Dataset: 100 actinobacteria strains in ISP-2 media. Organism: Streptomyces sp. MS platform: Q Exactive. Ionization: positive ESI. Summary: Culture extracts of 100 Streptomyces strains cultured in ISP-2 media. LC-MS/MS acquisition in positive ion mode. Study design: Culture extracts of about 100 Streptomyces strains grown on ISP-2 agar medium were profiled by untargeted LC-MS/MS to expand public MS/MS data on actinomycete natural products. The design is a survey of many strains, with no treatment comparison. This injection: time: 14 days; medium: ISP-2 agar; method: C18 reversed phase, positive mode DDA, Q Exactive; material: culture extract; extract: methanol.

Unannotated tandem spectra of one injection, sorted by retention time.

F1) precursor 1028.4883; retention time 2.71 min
- (129.102, 35)
- (186.124, 34)
- (187.071, 17)
- (244.093, 25)
- (268.129, 15)
- (297.156, 10)
- (315.166, 7)
- (325.150, 25)
- (426.198, 10)
- (444.210, 8)
- (454.193, 19)
- (493.204, 9)
- (511.214, 11)
- (518.282, 12)
- (575.303, 23)
- (621.300, 10)
- (750.342, 25)
- (768.352, 45)
- (769.354, 8)
- (897.394, 28)
- (1010.475, 12)
- (1028.488, 100)

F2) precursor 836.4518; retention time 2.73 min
- (129.102, 31)
- (226.119, 2)
- (228.171, 15)
- (229.155, 4)
- (301.151, 5)
- (325.187, 3)
- (436.255, 5)
- (453.282, 3)
- (511.286, 4)
- (529.298, 13)
- (533.271, 12)
- (551.282, 32)
- (552.285, 5)
- (590.294, 3)
- (608.304, 14)
- (609.306, 3)
- (628.365, 3)
- (705.357, 3)
- (723.365, 3)
- (818.440, 12)
- (819.443, 4)
- (836.451, 100)

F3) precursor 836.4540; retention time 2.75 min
- (129.102, 47)
- (209.092, 3)
- (228.171, 20)
- (229.155, 6)
- (301.151, 4)
- (325.187, 4)
- (436.255, 8)
- (453.282, 4)
- (454.264, 4)
- (511.286, 5)
- (529.298, 11)
- (533.271, 12)
- (551.282, 38)
- (552.287, 5)
- (590.292, 5)
- (608.304, 18)
- (609.307, 3)
- (628.366, 3)
- (705.357, 3)
- (818.441, 19)
- (819.445, 4)
- (836.451, 100)

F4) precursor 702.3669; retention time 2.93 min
- (157.134, 16)
- (171.113, 6)
- (185.128, 23)
- (187.108, 27)
- (215.103, 40)
- (244.129, 11)
- (286.140, 31)
- (300.155, 100)
- (301.159, 8)
- (304.150, 7)
- (314.171, 6)
- (326.170, 6)
- (354.203, 6)
- (357.176, 23)
- (371.192, 15)
- (371.229, 31)
- (399.223, 20)
- (425.239, 9)
- (442.266, 10)
- (470.261, 10)
- (553.298, 12)
- (642.345, 6)

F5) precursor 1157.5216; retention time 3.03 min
- (256.144, 11)
- (283.140, 9)
- (284.124, 6)
- (284.139, 25)
- (341.161, 11)
- (368.229, 4)
- (381.140, 5)
- (396.224, 11)
- (398.167, 25)
- (410.183, 5)
- (428.193, 10)
- (483.256, 7)
- (494.224, 7)
- (497.214, 5)
- (511.251, 30)
- (515.224, 5)
- (550.225, 6)
- (629.267, 8)
- (630.251, 15)
- (647.278, 100)
- (648.281, 12)
- (760.362, 8)

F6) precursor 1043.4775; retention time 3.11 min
- (125.071, 7)
- (256.144, 19)
- (266.113, 6)
- (283.140, 15)
- (284.124, 11)
- (284.139, 50)
- (341.161, 15)
- (368.229, 6)
- (381.140, 9)
- (396.224, 20)
- (398.167, 49)
- (428.192, 16)
- (436.182, 9)
- (466.229, 7)
- (483.256, 12)
- (494.224, 10)
- (511.251, 50)
- (512.254, 6)
- (515.224, 11)
- (533.235, 100)
- (534.238, 13)
- (646.319, 10)

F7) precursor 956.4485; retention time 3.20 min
- (213.087, 12)
- (228.134, 12)
- (256.145, 25)
- (266.113, 14)
- (283.140, 29)
- (284.124, 22)
- (284.139, 87)
- (341.161, 14)
- (349.151, 13)
- (368.229, 11)
- (381.140, 11)
- (396.224, 32)
- (398.167, 89)
- (399.170, 8)
- (428.191, 12)
- (446.203, 100)
- (466.230, 13)
- (483.256, 21)
- (494.224, 16)
- (511.251, 89)
- (512.255, 14)
- (559.287, 19)

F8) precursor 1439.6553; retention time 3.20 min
- (107.148, 3)
- (159.956, 4)
- (159.962, 5)
- (169.849, 2)
- (397.183, 4)
- (440.225, 3)
- (512.209, 18)
- (533.237, 6)
- (794.347, 3)
- (926.041, 3)
- (966.219, 3)
- (992.048, 3)
- (1188.349, 4)
- (1421.644, 4)
- (1439.653, 100)

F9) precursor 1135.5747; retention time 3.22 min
- (229.155, 2)
- (282.335, 1)
- (283.140, 2)
- (287.301, 1)
- (433.932, 1)
- (475.109, 1)
- (495.184, 2)
- (512.209, 11)
- (592.235, 2)
- (687.799, 1)
- (734.187, 1)
- (853.728, 1)
- (879.433, 2)
- (896.717, 1)
- (970.052, 1)
- (971.859, 1)
- (1022.490, 5)
- (1023.488, 2)
- (1112.655, 1)
- (1135.573, 100)

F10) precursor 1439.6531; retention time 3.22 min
- (104.066, 4)
- (209.262, 5)
- (283.139, 5)
- (492.331, 5)
- (512.209, 14)
- (775.770, 6)
- (797.348, 5)
- (1429.875, 5)
- (1439.654, 100)

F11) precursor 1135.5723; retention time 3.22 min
- (126.170, 3)
- (204.087, 1)
- (229.154, 2)
- (283.140, 2)
- (350.248, 1)
- (370.726, 1)
- (440.223, 2)
- (471.409, 1)
- (495.189, 1)
- (512.211, 14)
- (573.217, 2)
- (596.302, 1)
- (663.272, 1)
- (794.345, 2)
- (890.397, 2)
- (907.425, 2)
- (960.944, 2)
- (1022.490, 5)
- (1023.485, 2)
- (1100.246, 2)
- (1110.946, 2)
- (1135.573, 100)

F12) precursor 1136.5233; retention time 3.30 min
- (155.081, 10)
- (201.123, 9)
- (284.124, 61)
- (300.155, 5)
- (312.155, 8)
- (369.213, 26)
- (397.208, 70)
- (429.234, 10)
- (468.281, 15)
- (478.267, 7)
- (496.276, 39)
- (527.210, 6)
- (542.318, 7)
- (593.292, 6)
- (610.319, 13)
- (625.319, 16)
- (694.342, 7)
- (709.387, 10)
- (807.425, 8)
- (825.435, 100)
- (826.438, 15)
- (923.411, 20)

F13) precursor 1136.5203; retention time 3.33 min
- (155.082, 11)
- (186.123, 11)
- (201.123, 7)
- (214.118, 6)
- (284.124, 71)
- (312.154, 10)
- (369.213, 26)
- (397.208, 72)
- (429.235, 12)
- (468.281, 14)
- (478.265, 7)
- (480.208, 6)
- (496.277, 43)
- (582.323, 7)
- (593.292, 6)
- (610.317, 15)
- (625.319, 16)
- (709.389, 13)
- (807.425, 11)
- (825.435, 100)
- (826.437, 17)
- (923.413, 23)

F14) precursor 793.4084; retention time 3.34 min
- (143.118, 13)
- (171.113, 25)
- (173.092, 29)
- (187.108, 29)
- (215.103, 27)
- (237.123, 21)
- (244.129, 19)
- (272.160, 13)
- (286.139, 100)
- (343.197, 20)
- (357.177, 39)
- (357.212, 32)
- (385.208, 26)
- (387.187, 14)
- (411.223, 10)
- (428.250, 11)
- (440.214, 8)
- (456.245, 17)
- (458.224, 22)
- (557.292, 20)
- (628.330, 81)
- (629.333, 18)

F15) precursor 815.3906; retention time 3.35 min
- (129.102, 1)
- (383.190, 4)
- (431.191, 1)
- (530.258, 26)
- (531.261, 5)
- (579.275, 2)
- (597.287, 1)
- (622.318, 2)
- (645.286, 2)
- (650.312, 2)
- (668.322, 14)
- (669.325, 2)
- (815.391, 100)

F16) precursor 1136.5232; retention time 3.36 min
- (155.081, 9)
- (201.123, 11)
- (256.130, 9)
- (284.124, 54)
- (312.156, 15)
- (369.213, 22)
- (397.208, 86)
- (398.211, 7)
- (429.235, 9)
- (468.282, 13)
- (478.264, 7)
- (496.277, 44)
- (497.280, 8)
- (527.210, 7)
- (593.295, 7)
- (610.319, 16)
- (625.320, 21)
- (709.388, 11)
- (807.425, 11)
- (825.435, 100)
- (826.438, 23)
- (923.411, 30)

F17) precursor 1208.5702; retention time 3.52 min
- (213.124, 2)
- (283.141, 3)
- (302.151, 2)
- (328.188, 2)
- (397.184, 3)
- (399.225, 3)
- (440.226, 3)
- (512.210, 16)
- (512.244, 1)
- (513.212, 2)
- (518.511, 1)
- (592.238, 2)
- (663.277, 1)
- (794.344, 3)
- (879.434, 3)
- (890.405, 3)
- (907.426, 3)
- (968.495, 2)
- (1022.488, 6)
- (1136.761, 1)
- (1191.546, 2)
- (1208.569, 100)

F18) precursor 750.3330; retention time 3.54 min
- (160.043, 6)
- (229.064, 5)
- (247.075, 15)
- (272.087, 18)
- (344.091, 16)
- (362.101, 19)
- (413.112, 43)
- (414.115, 5)
- (421.139, 7)
- (431.123, 100)
- (432.126, 11)
- (449.133, 29)
- (516.212, 4)
- (544.207, 18)

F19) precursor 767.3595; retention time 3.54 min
- (247.074, 7)
- (272.088, 10)
- (344.091, 11)
- (362.102, 13)
- (413.112, 28)
- (421.138, 6)
- (431.123, 100)
- (432.126, 13)
- (449.133, 32)
- (450.136, 4)
- (516.212, 6)
- (544.207, 42)
- (545.210, 7)
- (562.218, 6)

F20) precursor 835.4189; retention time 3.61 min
- (143.118, 11)
- (171.113, 18)
- (187.108, 19)
- (215.103, 36)
- (237.123, 10)
- (286.139, 100)
- (312.155, 11)
- (314.171, 18)
- (340.186, 12)
- (357.177, 33)
- (357.212, 22)
- (385.208, 22)
- (411.223, 21)
- (428.250, 9)
- (429.198, 16)
- (440.214, 13)
- (456.245, 12)
- (500.235, 19)
- (511.250, 11)
- (539.282, 21)
- (571.271, 11)
- (610.319, 17)

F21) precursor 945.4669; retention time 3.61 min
- (171.113, 16)
- (187.108, 18)
- (215.103, 39)
- (276.134, 11)
- (286.139, 100)
- (312.155, 10)
- (314.171, 19)
- (340.186, 11)
- (357.177, 39)
- (357.212, 18)
- (385.208, 24)
- (411.223, 22)
- (422.203, 9)
- (429.197, 17)
- (440.214, 13)
- (456.245, 16)
- (482.224, 12)
- (500.235, 25)
- (511.251, 15)
- (539.282, 24)
- (571.271, 16)
- (610.319, 28)

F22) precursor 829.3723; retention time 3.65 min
- (143.118, 6)
- (155.081, 22)
- (166.086, 20)
- (171.113, 15)
- (173.092, 34)
- (214.155, 17)
- (237.123, 100)
- (238.127, 6)
- (240.134, 12)
- (244.129, 86)
- (285.192, 5)
- (311.207, 8)
- (322.107, 32)
- (339.202, 28)
- (343.197, 20)
- (391.197, 13)
- (393.180, 28)
- (409.208, 5)
- (421.175, 19)
- (494.191, 16)
- (530.258, 23)
- (682.338, 14)

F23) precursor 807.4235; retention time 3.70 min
- (157.133, 12)
- (173.092, 33)
- (185.128, 19)
- (187.108, 25)
- (215.103, 21)
- (237.123, 25)
- (244.129, 22)
- (272.160, 13)
- (286.140, 25)
- (300.155, 100)
- (343.197, 20)
- (357.177, 22)
- (371.192, 17)
- (371.229, 34)
- (399.224, 27)
- (425.239, 14)
- (442.265, 12)
- (458.224, 19)
- (470.261, 22)
- (571.308, 22)
- (642.345, 85)
- (643.348, 14)

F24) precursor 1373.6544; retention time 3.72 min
- (120.081, 5)
- (167.081, 12)
- (212.103, 46)
- (229.155, 100)
- (314.150, 6)
- (343.197, 7)
- (401.182, 6)
- (419.192, 5)
- (440.250, 44)
- (470.202, 6)
- (498.197, 7)
- (516.206, 10)
- (534.219, 35)
- (553.335, 7)
- (605.256, 7)
- (647.304, 7)
- (730.344, 6)
- (803.322, 6)
- (821.331, 11)
- (906.421, 5)
- (916.406, 9)
- (934.415, 14)

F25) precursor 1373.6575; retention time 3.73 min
- (167.081, 9)
- (195.076, 5)
- (212.103, 39)
- (229.155, 100)
- (343.197, 5)
- (419.192, 6)
- (440.250, 39)
- (470.203, 6)
- (488.214, 5)
- (516.207, 10)
- (534.219, 33)
- (553.334, 9)
- (605.255, 6)
- (647.304, 8)
- (718.337, 4)
- (730.341, 7)
- (803.319, 5)
- (821.328, 10)
- (863.377, 4)
- (906.421, 4)
- (916.404, 11)
- (934.414, 12)

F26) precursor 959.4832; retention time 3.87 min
- (157.133, 19)
- (185.128, 22)
- (187.107, 29)
- (215.103, 68)
- (286.139, 100)
- (300.155, 98)
- (314.171, 33)
- (326.171, 19)
- (357.176, 41)
- (371.193, 26)
- (371.228, 32)
- (399.224, 32)
- (425.239, 31)
- (429.197, 22)
- (470.261, 22)
- (496.239, 19)
- (496.276, 19)
- (500.235, 29)
- (511.251, 19)
- (553.298, 43)
- (571.272, 22)
- (624.335, 55)

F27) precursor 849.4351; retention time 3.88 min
- (157.134, 15)
- (185.128, 23)
- (187.108, 31)
- (215.103, 58)
- (237.123, 19)
- (286.140, 81)
- (300.155, 100)
- (314.171, 21)
- (326.171, 13)
- (357.177, 33)
- (371.193, 21)
- (371.228, 31)
- (399.224, 25)
- (425.239, 23)
- (429.198, 18)
- (436.219, 13)
- (440.214, 15)
- (470.261, 22)
- (500.235, 19)
- (511.251, 12)
- (553.298, 37)
- (624.335, 31)

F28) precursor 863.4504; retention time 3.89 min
- (157.134, 38)
- (185.128, 71)
- (215.103, 35)
- (237.123, 17)
- (243.134, 20)
- (282.145, 13)
- (286.139, 53)
- (300.156, 12)
- (314.171, 100)
- (340.186, 25)
- (342.202, 18)
- (362.171, 12)
- (385.208, 29)
- (413.239, 22)
- (439.255, 20)
- (456.282, 12)
- (468.246, 16)
- (496.240, 11)
- (510.293, 14)
- (539.280, 15)
- (567.314, 26)
- (638.350, 26)

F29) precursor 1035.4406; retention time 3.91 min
- (457.172, 5)
- (528.209, 5)
- (530.222, 16)
- (584.233, 4)
- (601.259, 100)
- (602.262, 11)
- (700.328, 14)

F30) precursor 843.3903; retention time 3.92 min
- (155.081, 23)
- (157.133, 6)
- (166.086, 19)
- (173.092, 34)
- (185.128, 14)
- (228.171, 20)
- (237.123, 100)
- (238.127, 8)
- (244.129, 87)
- (254.150, 16)
- (299.207, 6)
- (322.106, 5)
- (325.223, 9)
- (336.122, 26)
- (343.197, 21)
- (353.218, 30)
- (391.197, 13)
- (407.195, 27)
- (409.208, 5)
- (435.190, 17)
- (494.191, 15)
- (678.312, 6)

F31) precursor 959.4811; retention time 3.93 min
- (157.134, 19)
- (185.128, 17)
- (187.108, 24)
- (215.103, 59)
- (215.139, 19)
- (276.134, 20)
- (286.139, 100)
- (300.155, 93)
- (314.170, 21)
- (326.171, 18)
- (357.176, 34)
- (371.193, 25)
- (371.229, 33)
- (399.224, 28)
- (425.239, 29)
- (436.220, 18)
- (470.261, 21)
- (496.240, 19)
- (500.235, 26)
- (553.297, 40)
- (571.271, 17)
- (624.335, 44)

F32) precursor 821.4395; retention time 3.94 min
- (157.134, 13)
- (173.092, 23)
- (185.128, 22)
- (201.123, 25)
- (229.118, 20)
- (237.123, 17)
- (244.129, 17)
- (286.176, 12)
- (300.155, 100)
- (301.159, 8)
- (326.171, 9)
- (357.213, 19)
- (371.192, 34)
- (385.245, 27)
- (401.202, 12)
- (413.239, 18)
- (456.282, 12)
- (472.240, 18)
- (484.276, 12)
- (585.323, 15)
- (656.362, 73)
- (657.366, 14)

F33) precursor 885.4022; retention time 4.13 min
- (114.055, 12)
- (155.081, 10)
- (166.086, 18)
- (185.128, 15)
- (215.103, 100)
- (228.171, 28)
- (237.123, 74)
- (244.129, 9)
- (254.150, 16)
- (286.140, 87)
- (322.107, 11)
- (336.122, 29)
- (353.218, 29)
- (362.171, 11)
- (391.197, 19)
- (407.196, 30)
- (435.191, 25)
- (442.266, 14)
- (451.219, 22)
- (454.229, 10)
- (465.164, 9)
- (506.228, 12)

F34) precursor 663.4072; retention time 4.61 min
- (157.134, 36)
- (183.113, 16)
- (185.128, 100)
- (187.144, 71)
- (201.123, 39)
- (215.139, 60)
- (239.175, 20)
- (253.191, 14)
- (268.165, 43)
- (279.170, 19)
- (284.197, 42)
- (286.176, 37)
- (296.197, 57)
- (314.207, 14)
- (352.259, 14)
- (367.234, 72)
- (381.250, 48)
- (385.244, 50)
- (399.260, 21)
- (435.297, 16)
- (480.318, 28)
- (498.328, 13)

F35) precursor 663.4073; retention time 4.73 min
- (143.118, 15)
- (171.113, 23)
- (187.144, 48)
- (197.128, 24)
- (215.139, 59)
- (239.175, 23)
- (254.150, 21)
- (272.160, 18)
- (279.170, 15)
- (284.197, 44)
- (310.212, 23)
- (322.213, 11)
- (339.239, 16)
- (340.223, 14)
- (341.218, 10)
- (357.249, 18)
- (367.234, 100)
- (368.238, 10)
- (385.244, 48)
- (452.323, 14)
- (470.334, 15)
- (480.318, 20)

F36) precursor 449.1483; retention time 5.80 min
- (101.060, 5)
- (109.065, 6)
- (111.080, 4)
- (113.060, 9)
- (115.075, 7)
- (123.080, 14)
- (125.060, 5)
- (169.086, 6)
- (260.992, 5)
- (337.024, 51)
- (393.086, 100)
- (394.089, 10)
- (409.162, 55)
- (449.149, 10)

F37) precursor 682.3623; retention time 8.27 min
- (123.042, 4)
- (525.179, 22)
- (526.184, 5)
- (527.186, 6)
- (528.189, 10)
- (581.243, 100)
- (582.246, 20)
- (583.248, 11)
- (584.251, 29)
- (585.253, 9)
- (637.305, 41)
- (638.308, 10)
- (640.315, 8)

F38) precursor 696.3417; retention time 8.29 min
- (525.180, 28)
- (581.243, 100)
- (582.246, 19)
- (637.305, 29)
- (638.308, 7)

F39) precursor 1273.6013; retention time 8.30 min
- (525.180, 28)
- (581.243, 100)
- (582.246, 9)
- (637.305, 31)

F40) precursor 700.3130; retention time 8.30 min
- (659.287, 100)
- (660.290, 25)
- (700.314, 18)

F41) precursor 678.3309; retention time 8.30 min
- (525.180, 36)
- (526.183, 5)
- (537.487, 7)
- (581.243, 100)
- (582.246, 18)
- (637.305, 20)
- (638.308, 4)

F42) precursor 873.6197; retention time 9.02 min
- (441.297, 98)
- (442.301, 13)
- (455.313, 100)
- (456.316, 10)
- (482.323, 5)
- (496.339, 5)

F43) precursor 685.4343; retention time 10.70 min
- (123.041, 21)
- (137.057, 11)
- (157.107, 5)
- (181.083, 6)
- (195.099, 6)
- (197.000, 5)
- (197.078, 8)
- (209.078, 8)
- (237.109, 5)
- (357.132, 5)
- (627.118, 5)
- (685.435, 100)
